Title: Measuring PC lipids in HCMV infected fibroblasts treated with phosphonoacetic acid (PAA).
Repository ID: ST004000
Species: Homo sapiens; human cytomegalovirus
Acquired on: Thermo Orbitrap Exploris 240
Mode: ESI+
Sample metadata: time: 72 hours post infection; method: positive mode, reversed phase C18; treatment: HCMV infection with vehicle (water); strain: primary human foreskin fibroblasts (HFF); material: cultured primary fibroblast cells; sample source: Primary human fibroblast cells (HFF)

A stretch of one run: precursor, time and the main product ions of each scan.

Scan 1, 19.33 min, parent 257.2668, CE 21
No. m/z abundance
1 57.956 0.010
2 97.919 0.010
3 141.049 0.009
4 195.013 0.038
5 257.267 1.000

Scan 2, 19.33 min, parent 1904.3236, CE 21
No. m/z abundance
1 178.764 0.766
2 186.414 0.894
3 198.504 0.795
4 221.755 0.842
5 232.752 0.900
6 251.512 0.817
7 260.203 0.914
8 325.826 0.748
9 408.772 0.822
10 492.198 0.847
11 575.765 0.849
12 584.928 0.838
13 637.627 1.000
14 690.374 0.809
15 1796.006 0.919

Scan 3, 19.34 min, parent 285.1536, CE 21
No. m/z abundance
1 110.919 0.082
2 116.966 0.333
3 159.013 0.356
4 201.060 0.393
5 241.091 0.257
6 243.107 0.679
7 252.272 0.072
8 253.958 0.069
9 258.784 0.069
10 285.154 1.000

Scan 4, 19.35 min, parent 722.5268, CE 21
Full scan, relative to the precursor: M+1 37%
No. m/z abundance
1 83.092 0.022
2 311.673 0.021
3 336.113 0.024
4 495.265 0.102
5 551.328 0.207
6 576.911 0.024
7 607.390 0.268
8 663.454 0.321
9 722.526 1.000

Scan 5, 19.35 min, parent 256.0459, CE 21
No. m/z abundance
1 125.107 0.121
2 157.079 0.081
3 194.009 0.617
4 256.046 1.000

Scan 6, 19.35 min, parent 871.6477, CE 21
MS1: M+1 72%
No. m/z abundance
1 106.083 0.135
2 123.913 0.143
3 143.116 0.123
4 209.201 1.000
5 232.993 0.131
6 339.975 0.127
7 545.272 0.118

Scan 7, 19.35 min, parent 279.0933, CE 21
No. m/z abundance
1 57.070 0.068
2 71.086 0.090
3 149.023 1.000
4 167.034 0.369
5 279.093 0.125

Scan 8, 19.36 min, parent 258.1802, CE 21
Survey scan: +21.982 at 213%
No. m/z abundance
1 76.005 0.028
2 196.005 0.063
3 258.179 1.000

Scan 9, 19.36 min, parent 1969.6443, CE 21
No. m/z abundance
1 696.882 0.871
2 766.057 0.814
3 1780.965 1.000

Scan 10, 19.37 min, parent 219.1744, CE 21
No. m/z abundance
1 177.091 0.023
2 219.174 1.000

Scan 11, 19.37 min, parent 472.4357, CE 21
No. m/z abundance
1 102.128 1.000
2 140.942 0.369
3 145.973 0.431
4 154.003 0.419
5 188.935 0.461
6 301.815 0.379

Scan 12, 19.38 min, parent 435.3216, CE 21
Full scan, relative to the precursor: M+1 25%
No. m/z abundance
1 121.965 0.254
2 154.913 0.241
3 204.785 0.306
4 267.980 0.270
5 435.325 1.000
